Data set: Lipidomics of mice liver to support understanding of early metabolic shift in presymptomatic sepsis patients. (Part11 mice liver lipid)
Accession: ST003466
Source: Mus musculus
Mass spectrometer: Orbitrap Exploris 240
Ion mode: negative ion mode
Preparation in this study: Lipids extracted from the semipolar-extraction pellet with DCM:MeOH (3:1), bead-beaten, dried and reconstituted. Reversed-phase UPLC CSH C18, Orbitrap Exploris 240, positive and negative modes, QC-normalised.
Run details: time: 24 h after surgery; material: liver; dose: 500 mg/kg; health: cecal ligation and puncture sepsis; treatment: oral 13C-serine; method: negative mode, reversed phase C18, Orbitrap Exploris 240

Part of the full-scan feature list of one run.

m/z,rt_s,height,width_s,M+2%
595.101,241,4.5e5,3,40
817.502,242,9.6e5,5,17
739.156,248,4.0e5,5,41
743.139,263,5.9e5,7,54
755.096,265,1.4e6,5,45
765.990,266,5.6e5,5,40
763.992,266,4.3e5,5,-
564.344,269,5.6e5,5,8
219.845,279,3.8e5,57,-
887.051,283,6.8e5,6,17
920.029,283,5.1e5,6,56
202.079,284,1.7e6,5,-
313.078,284,8.2e5,5,19
240.059,284,4.9e5,5,-
203.087,284,4.9e5,5,-
902.116,284,4.7e5,6,69
907.059,284,4.1e5,6,42
941.146,284,3.8e5,5,45
923.142,284,3.7e5,5,64
873.159,285,1.1e7,5,61
803.196,285,5.6e6,5,52
239.060,285,4.2e6,5,-
884.053,285,2.4e6,6,54
223.028,285,1.9e6,5,-
793.168,285,1.7e6,5,93
387.097,285,4.4e5,5,-
820.186,285,4.1e5,5,-
821.186,285,3.7e5,5,29
886.135,285,3.7e5,6,52
241.056,285,3.7e5,5,-
882.055,285,2.2e6,6,-
892.084,285,1.5e6,6,87
905.062,285,3.5e5,6,-
819.517,290,4.9e5,6,14
789.144,294,7.8e5,5,59
671.100,294,5.3e5,5,47
743.139,294,5.2e5,5,53
905.113,294,4.9e5,5,69
695.130,308,8.8e5,5,40
881.518,310,4.3e5,5,22
769.502,310,5.9e5,6,-
824.544,314,6.1e5,7,16
806.134,316,5.3e5,5,67
878.033,316,4.3e5,5,-
743.139,317,2.7e6,5,51
859.104,317,9.6e5,6,69
857.131,317,6.2e5,5,-
779.115,317,5.8e5,5,-
781.113,317,5.1e5,5,33
780.116,317,4.9e5,5,-
880.030,318,4.0e5,5,-
806.497,320,1.4e6,6,29
848.544,320,5.7e5,11,21
898.559,321,6.0e5,6,19
813.174,324,5.2e5,5,54
857.518,330,3.5e6,6,18
925.505,331,3.7e5,6,-
743.139,332,5.6e5,5,50
859.106,332,4.9e5,6,71
942.547,339,5.9e5,7,21
874.560,339,4.7e6,7,20
219.845,340,4.7e5,80,-
883.533,341,1.8e6,7,19
760.492,341,6.4e5,7,17
833.518,342,1.0e6,6,18
782.497,342,7.1e5,7,31
848.544,346,4.7e5,7,20
859.534,352,4.7e5,7,21
836.544,355,3.8e5,7,22
859.104,357,5.8e5,6,66
789.144,357,4.0e5,7,57
743.139,357,4.3e5,7,51
857.131,357,3.5e5,7,-
346.018,362,3.8e5,8,-
786.507,363,2.5e6,7,18
299.002,363,6.9e5,12,-
493.242,363,8.1e5,8,-
883.534,363,4.1e5,7,21
850.560,364,4.1e6,7,18
824.544,364,2.5e6,7,16
729.178,364,2.4e6,6,-
730.178,364,1.9e6,5,33
797.165,364,5.9e5,5,51
918.547,364,4.7e5,7,24
521.082,364,4.0e5,6,25
845.146,364,4.0e5,5,47
800.544,365,1.7e6,14,15
202.079,365,1.3e6,9,-
966.103,366,1.6e6,7,95
976.134,366,5.9e5,8,86
970.100,366,5.9e5,7,-
947.178,368,9.9e6,7,74
877.215,368,4.8e6,6,69
223.028,368,1.4e6,7,-
313.078,368,1.4e6,6,12
867.186,368,1.4e6,6,99
997.161,368,4.3e5,6,78
240.059,368,3.7e5,6,-
239.060,368,2.9e6,6,-
958.072,368,2.0e6,8,60
956.074,368,1.8e6,8,-
969.101,368,9.1e5,7,-
894.205,368,5.4e5,5,65
745.502,369,4.2e5,7,-
957.075,370,1.3e6,8,-
760.492,370,6.0e5,7,20
994.047,370,3.9e5,7,47
797.165,377,2.3e6,6,-
719.149,377,1.6e6,6,88
799.142,377,1.6e6,7,62
746.168,377,7.3e5,6,52
818.066,377,6.4e5,6,70
808.037,377,3.8e5,5,104
729.177,378,5.8e6,5,51
593.122,378,2.3e6,5,38
683.172,378,1.0e6,6,45
871.534,378,5.8e5,7,18
826.560,378,7.5e6,7,17
341.049,378,5.0e5,106,-
956.517,378,4.6e5,7,24
1024.505,378,3.6e5,7,24
894.547,379,9.3e5,7,17
748.492,379,4.4e5,7,22
762.507,390,1.3e6,7,17
736.492,390,7.3e5,7,26
799.139,391,7.7e6,5,53
818.066,391,1.8e6,6,85
810.034,391,7.5e5,5,58
808.036,391,6.8e5,5,-
746.168,391,1.5e6,5,-
756.174,391,3.6e5,5,35
773.068,391,3.6e5,5,96
719.149,392,2.7e6,5,88
797.165,392,2.4e6,6,-
747.168,392,1.2e6,5,-
800.544,392,9.7e5,8,15
748.166,392,9.2e5,5,23
755.174,392,4.2e5,6,-
593.122,393,2.5e7,6,41
683.172,393,4.0e6,6,47
639.128,393,1.4e6,5,41
740.546,393,7.1e5,7,-
729.177,393,3.8e5,8,47
828.094,393,1.9e6,5,56
788.546,395,4.3e5,9,19
550.183,396,1.1e6,7,10
546.189,397,3.3e6,7,100
556.218,397,1.7e6,6,65
569.195,397,6.1e5,7,83
215.868,397,4.6e5,9,-
600.225,397,4.8e5,5,61
547.322,398,1.6e6,7,8
591.329,399,2.0e6,7,7
590.333,399,5.5e5,8,-
597.304,399,3.7e5,7,-
249.978,400,8.6e5,3,-
235.926,400,6.5e5,3,-
239.949,400,5.8e5,7,-
225.897,400,4.7e5,3,-
206.973,401,8.4e6,30,2
221.025,401,1.4e6,31,-
815.553,401,4.6e5,6,22
747.565,403,4.4e6,7,20
202.079,403,1.5e6,10,-
903.525,405,3.9e5,12,-
981.521,405,1.3e6,11,-
909.553,405,5.3e5,7,-
494.245,405,3.9e5,25,-
850.560,406,7.3e7,8,20
919.550,406,2.3e6,12,-
738.507,406,1.3e6,8,17
840.531,406,1.2e6,12,-
902.522,407,7.2e5,12,-
203.087,407,3.6e5,10,-
867.549,407,4.6e5,13,-
964.540,407,3.8e5,11,-
935.528,407,3.7e5,12,-
980.517,408,2.2e6,11,-
918.547,408,3.9e6,12,-
493.242,408,1.3e6,25,-
1048.504,408,9.3e5,13,-
920.553,408,8.4e5,12,-
841.535,408,6.8e5,11,41
893.155,408,4.9e5,9,74
908.518,408,4.4e5,12,-
934.521,409,4.5e5,11,-
491.359,409,3.6e5,16,-
986.534,410,7.5e5,13,-
346.018,411,5.4e5,24,-
1116.493,411,3.7e5,9,23
299.002,412,8.1e5,24,-
341.049,414,4.4e5,22,-
782.637,418,5.6e5,8,-
210.950,418,1.8e6,24,-
876.575,419,9.7e6,9,20
256.955,419,1.7e6,24,-
944.563,419,1.1e6,9,21
1006.533,419,5.3e5,9,23
834.528,420,5.3e6,8,26
856.510,420,5.0e5,8,34
219.845,426,4.6e5,20,-
304.914,427,7.2e5,21,-
242.943,427,3.6e5,20,-
776.545,429,7.4e5,10,13
887.193,429,6.8e5,6,58
1021.523,430,4.0e5,5,22
1083.494,431,5.0e5,5,20
1015.507,432,9.2e5,7,22
953.536,432,1.7e6,7,21
1001.519,433,4.1e5,6,-
885.549,434,4.4e7,7,17
202.079,435,1.8e6,10,-
203.087,435,5.1e5,10,-
685.481,435,3.6e5,16,-
924.481,436,3.8e5,11,-
762.508,437,6.8e7,9,17
826.560,437,3.1e7,10,16
491.359,438,5.4e5,14,-
816.531,439,5.0e5,12,45
830.495,439,2.6e6,12,20
892.465,439,1.6e6,12,22
860.475,439,4.3e5,12,28
894.547,440,1.6e6,12,17
898.482,440,6.4e5,11,-
960.453,440,5.7e5,14,27
956.517,441,8.6e5,12,20
219.845,444,4.1e5,7,-
210.950,445,1.8e6,10,-
256.955,445,1.4e6,11,-
304.914,445,4.8e5,9,-
747.518,448,1.3e6,8,-
869.165,448,4.0e5,6,100
852.575,449,7.2e6,11,18
856.510,449,1.1e6,7,19
918.481,449,6.7e5,7,24
920.563,449,6.2e5,10,23
864.575,449,4.8e5,8,21
861.551,449,9.3e5,7,18
810.528,450,3.9e6,8,24
833.189,450,7.0e5,6,65
648.482,450,5.2e5,7,14
788.523,450,1.6e7,8,17
743.139,450,8.3e6,6,55
580.494,450,9.4e5,6,11
744.563,450,6.3e5,9,-
789.144,450,5.2e5,6,55
817.156,451,5.2e5,6,70
804.197,452,4.1e5,7,31
803.196,453,4.5e5,7,-
934.523,454,3.9e5,12,-
203.087,454,3.6e5,12,-
802.560,455,8.3e7,10,16
792.531,455,1.4e6,13,-
916.539,455,4.0e5,12,-
202.079,456,1.5e6,12,-
494.245,456,3.6e5,35,-
596.101,457,8.4e5,7,-
597.099,457,5.6e5,7,15
794.531,457,5.2e5,12,-
870.547,458,4.0e6,12,17
667.141,458,3.2e6,7,48
932.517,458,2.1e6,12,-
595.101,458,1.3e6,7,-
493.242,458,1.2e6,37,-
854.522,458,6.1e5,14,-
713.147,458,4.4e5,7,47
819.550,458,4.3e5,15,-
793.535,458,6.3e5,12,-
860.519,458,4.5e5,14,45
886.519,458,4.1e5,11,-
1000.505,459,8.6e5,14,19
938.534,459,8.2e5,14,19
206.973,460,6.5e6,37,2
221.025,460,1.2e6,37,-
346.018,462,5.6e5,28,-
210.950,463,1.9e6,23,-
256.955,464,1.6e6,53,-
959.536,468,3.6e5,12,11
864.575,469,1.3e6,9,19
828.575,469,1.2e7,10,18
896.563,469,1.1e6,12,20
874.482,469,5.5e5,9,-
818.547,469,3.8e5,10,-
743.138,469,3.6e5,8,59
738.507,470,2.3e7,9,16
806.495,470,1.9e6,9,18
868.465,470,1.1e6,9,20
958.533,470,5.6e5,12,-
936.452,471,5.7e5,10,-
1035.090,479,5.0e5,9,-
1021.197,481,7.5e6,9,81
943.203,481,1.4e6,9,43
941.205,481,1.3e6,8,-
304.914,481,7.4e5,66,-
968.224,481,6.8e5,9,-
1032.091,481,1.5e6,9,63
1040.122,481,1.5e6,10,102
1030.093,481,1.2e6,8,-
1050.153,481,7.3e5,11,79
313.078,482,1.9e6,9,13
852.575,482,1.2e6,16,-
223.028,482,9.2e5,9,-
1019.221,482,4.9e5,12,-
1071.179,482,3.9e5,9,-
1073.178,482,3.5e5,9,32
951.234,483,5.0e6,9,77
239.060,483,1.3e6,10,-
1020.222,483,5.1e5,9,-
764.523,484,1.1e7,11,15
832.510,484,1.2e6,11,16
894.481,484,6.6e5,11,18
887.565,484,5.7e5,9,20
962.468,484,4.0e5,11,19
900.498,484,3.7e5,9,-
773.533,486,8.4e5,9,13
797.604,487,2.2e6,9,12
789.144,487,3.8e5,9,65
947.181,488,6.6e5,10,65
833.189,488,5.7e5,9,64
743.139,489,5.3e6,8,55
869.165,489,7.7e5,9,99
854.589,489,6.8e5,11,18
714.507,491,1.1e7,9,14
782.495,491,1.1e6,9,17
844.465,491,6.3e5,9,18
912.452,491,3.6e5,10,28
746.513,494,1.7e6,9,13
219.845,496,5.2e5,53,-
899.565,498,3.6e5,9,18
776.523,504,1.2e6,9,18
840.575,504,8.7e5,9,17
740.523,506,4.7e6,9,15
808.510,506,5.6e5,9,17
772.528,509,3.9e5,11,17
242.943,514,3.8e5,64,-
764.523,520,1.2e6,13,19
878.591,520,4.3e5,10,-
816.575,527,1.3e6,11,19
722.512,535,2.0e6,9,11
854.591,535,4.6e5,11,-
493.242,536,1.2e6,49,-
946.578,539,3.0e6,12,-
1009.552,539,1.0e6,12,-
868.562,539,8.9e5,12,-
1014.565,539,7.7e5,13,-
1077.539,539,5.1e5,13,-
775.597,539,4.5e5,10,-
882.604,539,4.3e5,10,-
936.550,539,4.0e5,12,-
221.025,539,1.2e6,19,-
206.973,540,7.3e6,19,2
249.978,540,9.0e5,3,-
239.949,540,6.2e5,3,-
235.926,540,5.1e5,3,-
202.079,540,9.9e5,12,-
1010.555,540,3.6e5,12,-
878.591,541,3.2e7,11,21
1008.549,541,1.6e6,12,-
1076.537,541,7.9e5,13,-
870.563,541,4.9e5,12,-
817.158,541,4.3e5,8,60
895.581,541,3.8e5,12,23
948.585,542,6.3e5,11,-
930.554,542,5.7e5,12,-
752.523,544,1.2e6,10,-
748.528,546,5.6e5,15,14
778.560,547,2.9e6,10,12
904.606,547,5.3e5,11,20
242.943,554,3.8e5,32,-
219.845,556,5.0e5,32,-
341.049,558,4.5e5,37,-
854.591,560,4.0e5,11,-
934.533,565,1.2e6,12,-
299.002,565,8.8e5,47,-
940.549,565,6.2e5,13,22
804.575,566,2.1e7,12,15
872.563,566,2.3e6,12,16
794.547,566,7.2e5,12,41
856.538,566,3.9e5,13,22
728.523,567,3.6e5,10,16
1002.520,568,6.6e5,13,23
961.212,569,5.5e5,8,70
661.369,575,4.8e5,8,72
582.510,578,1.2e7,8,16
650.497,578,5.3e6,8,16
572.481,578,3.5e6,8,35
599.500,578,1.8e6,8,17
652.473,578,8.0e5,8,21
671.398,578,5.2e5,8,-
990.566,578,4.9e5,15,19
595.487,578,4.2e5,8,21
681.427,579,4.4e5,8,16
984.549,579,1.1e6,14,25
845.566,579,3.8e5,12,-
202.079,580,1.1e6,14,-
854.591,581,2.5e7,12,18
793.548,581,1.4e6,11,-
790.539,581,2.7e7,11,19
922.578,581,2.0e6,14,-
844.562,581,6.8e5,14,-
